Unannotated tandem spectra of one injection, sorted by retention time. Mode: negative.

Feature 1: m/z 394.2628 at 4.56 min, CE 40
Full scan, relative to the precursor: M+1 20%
#,m/e,Rel. Int.
1,59.0125,21
2,61.9869,100
3,67.0486,18
4,182.9927,18
5,301.7913,37

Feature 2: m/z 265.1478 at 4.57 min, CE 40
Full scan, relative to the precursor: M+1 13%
#,m/e,Rel. Int.
1,50.8381,4
2,51.1217,4
3,76.1785,5
4,96.9589,100
5,250.8872,5
6,265.1483,78

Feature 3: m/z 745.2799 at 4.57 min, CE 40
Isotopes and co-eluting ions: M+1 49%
#,m/e,Rel. Int.
1,61.9872,100
2,233.2401,17
3,237.7563,16
4,301.7774,36
5,301.8108,23
6,318.7737,18
7,479.1050,19
8,549.6266,17
9,605.4219,17

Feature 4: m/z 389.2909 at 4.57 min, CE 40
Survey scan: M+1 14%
#,m/e,Rel. Int.
1,59.0128,100
2,94.8811,29
3,248.8191,29
4,301.8065,37

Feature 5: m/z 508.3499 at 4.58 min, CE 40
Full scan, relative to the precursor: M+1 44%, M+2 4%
#,m/e,Rel. Int.
1,61.9870,100
2,64.2613,13
3,86.6681,12
4,156.6829,15
5,301.8034,27
6,316.0233,13

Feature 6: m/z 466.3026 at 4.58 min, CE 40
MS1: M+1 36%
#,m/e,Rel. Int.
1,61.9873,100
2,116.1590,23
3,301.7847,28
4,305.7797,23
5,394.1953,24

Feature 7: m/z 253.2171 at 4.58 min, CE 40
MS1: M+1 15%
#,m/e,Rel. Int.
1,178.9744,2
2,253.2171,100

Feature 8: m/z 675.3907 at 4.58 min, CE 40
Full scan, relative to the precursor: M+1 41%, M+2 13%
#,m/e,Rel. Int.
1,61.9870,100
2,169.1477,11
3,222.9568,10
4,301.8023,12
5,485.9959,9
6,509.5013,11

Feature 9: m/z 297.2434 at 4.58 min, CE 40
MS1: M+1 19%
#,m/e,Rel. Int.
1,183.0111,82
2,297.2437,100

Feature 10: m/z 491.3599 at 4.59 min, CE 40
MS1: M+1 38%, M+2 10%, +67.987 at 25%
#,m/e,Rel. Int.
1,204.1119,33
2,221.7671,31
3,282.7786,25
4,301.8079,100
5,302.1333,28
6,315.9523,28
7,360.1503,25
8,411.3915,26
9,463.8542,32

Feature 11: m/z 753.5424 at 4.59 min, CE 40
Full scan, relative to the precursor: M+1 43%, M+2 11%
#,m/e,Rel. Int.
1,78.9581,80
2,152.9943,39
3,198.9630,25
4,211.7721,31
5,219.8413,24
6,241.2184,83
7,301.7642,33
8,301.8003,100
9,306.0331,23
10,312.2913,63
11,666.5087,62

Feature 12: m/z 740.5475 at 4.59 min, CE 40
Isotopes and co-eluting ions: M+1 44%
#,m/e,Rel. Int.
1,78.9580,19
2,110.0469,4
3,152.9943,10
4,241.2166,52
5,279.1144,4
6,288.2926,100
7,301.8092,7
8,469.2590,6
9,481.6906,4
10,527.6788,4
11,740.5447,41

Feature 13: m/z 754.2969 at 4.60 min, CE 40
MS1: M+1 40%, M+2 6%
#,m/e,Rel. Int.
1,78.9581,8
2,218.9856,11
3,220.1081,7
4,257.7874,7
5,301.7867,15
6,312.2904,100

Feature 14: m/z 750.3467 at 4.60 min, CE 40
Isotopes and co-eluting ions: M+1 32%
#,m/e,Rel. Int.
1,100.1272,55
2,178.1794,53
3,198.9901,76
4,208.2645,62
5,301.7973,84
6,311.9782,67
7,349.3479,100
8,393.3354,83
9,411.3478,81
10,617.2667,60

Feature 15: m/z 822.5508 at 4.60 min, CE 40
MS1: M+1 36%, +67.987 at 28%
#,m/e,Rel. Int.
1,61.9872,20
2,78.9579,19
3,94.0893,9
4,152.9946,11
5,241.2177,39
6,264.8141,10
7,288.2926,100
8,301.7730,21
9,301.8128,18
10,382.9375,11
11,740.5460,58

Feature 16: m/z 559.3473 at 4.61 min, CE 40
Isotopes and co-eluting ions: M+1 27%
#,m/e,Rel. Int.
1,68.9946,84
2,109.8873,81
3,112.9844,87
4,184.1740,76
5,218.2739,66
6,301.8049,100
7,336.9362,73
8,441.7912,72

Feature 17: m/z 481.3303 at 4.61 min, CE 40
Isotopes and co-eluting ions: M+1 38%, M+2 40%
#,m/e,Rel. Int.
1,98.9115,23
2,99.9197,23
3,234.9362,21
4,301.8004,100
5,391.2384,27
6,391.3072,30

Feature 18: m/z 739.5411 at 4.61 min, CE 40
#,m/e,Rel. Int.
1,78.9580,20
2,152.9941,15
3,241.2174,39
4,287.2859,100
5,301.7812,45
6,739.5385,67

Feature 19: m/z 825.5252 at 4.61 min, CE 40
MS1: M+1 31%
#,m/e,Rel. Int.
1,61.9872,51
2,78.9580,25
3,226.7707,22
4,241.2172,59
5,288.2934,100
6,397.6814,21
7,740.5511,48
8,825.5157,30

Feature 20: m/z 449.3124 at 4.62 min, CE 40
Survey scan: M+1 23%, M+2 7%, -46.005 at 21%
#,m/e,Rel. Int.
1,80.0596,85
2,187.8170,100
3,228.4011,93

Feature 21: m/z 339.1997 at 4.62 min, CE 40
#,m/e,Rel. Int.
1,59.0272,5
2,67.9503,5
3,183.0110,45
4,301.7993,27
5,339.1998,100

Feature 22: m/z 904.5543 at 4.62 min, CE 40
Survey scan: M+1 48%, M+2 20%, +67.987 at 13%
#,m/e,Rel. Int.
1,113.8819,16
2,133.0408,16
3,140.9092,14
4,241.2177,32
5,249.7354,15
6,288.2934,100
7,301.8022,71
8,473.6645,18
9,490.3743,16
10,740.5508,94

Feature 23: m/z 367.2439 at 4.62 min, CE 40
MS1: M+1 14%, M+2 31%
#,m/e,Rel. Int.
1,84.0061,32
2,212.1427,30
3,244.0766,26
4,301.7828,100

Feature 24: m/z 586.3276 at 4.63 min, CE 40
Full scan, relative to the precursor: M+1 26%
#,m/e,Rel. Int.
1,61.9870,100
2,134.8768,11
3,141.9179,11
4,301.7774,36
5,345.8866,11
6,380.0469,12
7,436.1224,11

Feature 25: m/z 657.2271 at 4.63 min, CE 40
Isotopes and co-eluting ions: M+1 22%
#,m/e,Rel. Int.
1,61.9871,100
2,93.1257,77
3,212.0702,83
4,350.9730,89
5,508.3512,97

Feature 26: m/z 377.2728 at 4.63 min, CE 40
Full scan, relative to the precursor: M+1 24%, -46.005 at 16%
#,m/e,Rel. Int.
1,60.7556,49
2,73.1834,49
3,90.0498,53
4,90.3090,49
5,107.4424,60
6,268.5066,53
7,301.7895,100

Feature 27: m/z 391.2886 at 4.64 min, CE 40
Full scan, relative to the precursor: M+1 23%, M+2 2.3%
#,m/e,Rel. Int.
1,59.0125,100
2,301.7838,2

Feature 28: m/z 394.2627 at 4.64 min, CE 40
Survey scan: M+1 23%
#,m/e,Rel. Int.
1,59.0127,15
2,61.9870,100
3,67.9228,13
4,235.2345,12
5,301.7952,23
6,308.0497,12

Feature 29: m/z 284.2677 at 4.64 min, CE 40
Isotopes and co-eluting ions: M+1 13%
#,m/e,Rel. Int.
1,57.1226,4
2,64.7309,4
3,82.0402,3
4,85.7986,4
5,95.8425,4
6,107.4503,5
7,119.4930,3
8,121.2405,4
9,197.0118,4
10,284.2674,100

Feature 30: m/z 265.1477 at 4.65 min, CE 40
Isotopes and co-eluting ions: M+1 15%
#,m/e,Rel. Int.
1,67.9849,3
2,96.9589,100
3,260.0991,2
4,265.1479,97

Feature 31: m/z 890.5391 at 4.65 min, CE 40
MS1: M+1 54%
#,m/e,Rel. Int.
1,284.9816,22
2,288.2932,67
3,301.7896,44
4,598.3533,21
5,696.5131,24
6,740.5441,100
7,871.5647,30

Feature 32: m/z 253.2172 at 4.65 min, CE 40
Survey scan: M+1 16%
#,m/e,Rel. Int.
1,73.1013,1
2,253.2174,100

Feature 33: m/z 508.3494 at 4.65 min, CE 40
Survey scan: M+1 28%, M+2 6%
#,m/e,Rel. Int.
1,61.9871,100
2,107.0203,8
3,140.1512,9
4,156.1626,8
5,207.9553,10
6,301.7964,22

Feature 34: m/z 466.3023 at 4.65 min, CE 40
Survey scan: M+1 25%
#,m/e,Rel. Int.
1,59.0126,32
2,61.9874,84
3,301.7943,100
4,401.3300,24

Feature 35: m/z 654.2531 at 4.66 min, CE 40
#,m/e,Rel. Int.
1,50.8506,40
2,59.0128,100
3,73.7761,31
4,263.0675,47

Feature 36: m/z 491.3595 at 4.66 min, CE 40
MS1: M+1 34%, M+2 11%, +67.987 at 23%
#,m/e,Rel. Int.
1,92.0078,47
2,102.0016,38
3,241.2856,45
4,301.7753,100

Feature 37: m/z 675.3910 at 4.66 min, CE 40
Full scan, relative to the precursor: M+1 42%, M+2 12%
#,m/e,Rel. Int.
1,61.9870,100
2,72.7443,4
3,133.5890,4
4,204.3146,4
5,301.8064,6

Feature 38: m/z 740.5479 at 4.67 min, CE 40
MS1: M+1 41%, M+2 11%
#,m/e,Rel. Int.
1,78.9577,17
2,152.9949,11
3,171.0049,2
4,241.2173,38
5,288.2926,100
6,740.5479,51

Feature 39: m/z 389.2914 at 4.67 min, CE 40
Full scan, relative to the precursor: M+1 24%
#,m/e,Rel. Int.
1,55.9920,31
2,59.0128,100
3,83.0740,37
4,265.1239,35
5,377.8102,36

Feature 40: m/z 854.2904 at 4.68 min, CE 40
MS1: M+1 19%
#,m/e,Rel. Int.
1,118.9914,100
2,162.9822,51
3,166.0901,30
4,168.9893,41
5,187.8115,40
6,301.7838,52

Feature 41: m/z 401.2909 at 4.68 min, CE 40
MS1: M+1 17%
#,m/e,Rel. Int.
1,56.9072,57
2,71.0645,57
3,167.0194,70
4,301.7785,100

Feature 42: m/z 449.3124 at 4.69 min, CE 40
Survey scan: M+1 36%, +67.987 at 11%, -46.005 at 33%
#,m/e,Rel. Int.
1,93.8870,24
2,146.0053,21
3,234.0151,20
4,301.7854,100

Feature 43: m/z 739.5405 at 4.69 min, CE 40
#,m/e,Rel. Int.
1,241.2174,69
2,287.2868,94
3,301.7975,100
4,370.9741,57
5,739.5375,75

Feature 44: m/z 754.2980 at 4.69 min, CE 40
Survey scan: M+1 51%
#,m/e,Rel. Int.
1,63.2951,17
2,71.8210,18
3,75.3064,23
4,223.9060,19
5,301.7897,22
6,312.2923,100

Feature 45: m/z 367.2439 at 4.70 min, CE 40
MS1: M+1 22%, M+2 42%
#,m/e,Rel. Int.
1,69.0140,67
2,107.8906,66
3,202.9882,60
4,301.8027,100
5,310.9743,68
6,322.1148,62

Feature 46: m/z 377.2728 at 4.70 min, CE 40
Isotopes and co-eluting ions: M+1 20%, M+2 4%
#,m/e,Rel. Int.
1,56.3369,48
2,57.8135,50
3,67.2304,54
4,73.1220,56
5,77.6371,53
6,95.2780,58
7,188.1972,52
8,301.7990,100

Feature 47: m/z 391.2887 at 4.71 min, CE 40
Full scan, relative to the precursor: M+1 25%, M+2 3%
#,m/e,Rel. Int.
1,59.0125,100
2,301.7831,3

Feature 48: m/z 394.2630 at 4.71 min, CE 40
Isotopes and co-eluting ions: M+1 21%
#,m/e,Rel. Int.
1,61.9871,100
2,93.9314,20
3,100.8752,18
4,239.1624,22
5,301.7896,34

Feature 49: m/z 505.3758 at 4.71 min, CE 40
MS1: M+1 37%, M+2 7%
#,m/e,Rel. Int.
1,59.0125,100
2,173.1936,4
3,195.9569,4
4,301.7946,8
5,445.3513,9

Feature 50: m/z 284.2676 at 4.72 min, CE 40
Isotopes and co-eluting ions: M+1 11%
#,m/e,Rel. Int.
1,74.0628,4
2,109.2699,4
3,129.2586,5
4,284.2678,100

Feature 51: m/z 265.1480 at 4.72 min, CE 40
#,m/e,Rel. Int.
1,96.9588,100
2,205.1566,6
3,215.7647,7
4,225.8391,6
5,265.1479,96

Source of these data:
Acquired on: Thermo Q Exactive HF hybrid Orbitrap
This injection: run type: blank
Project: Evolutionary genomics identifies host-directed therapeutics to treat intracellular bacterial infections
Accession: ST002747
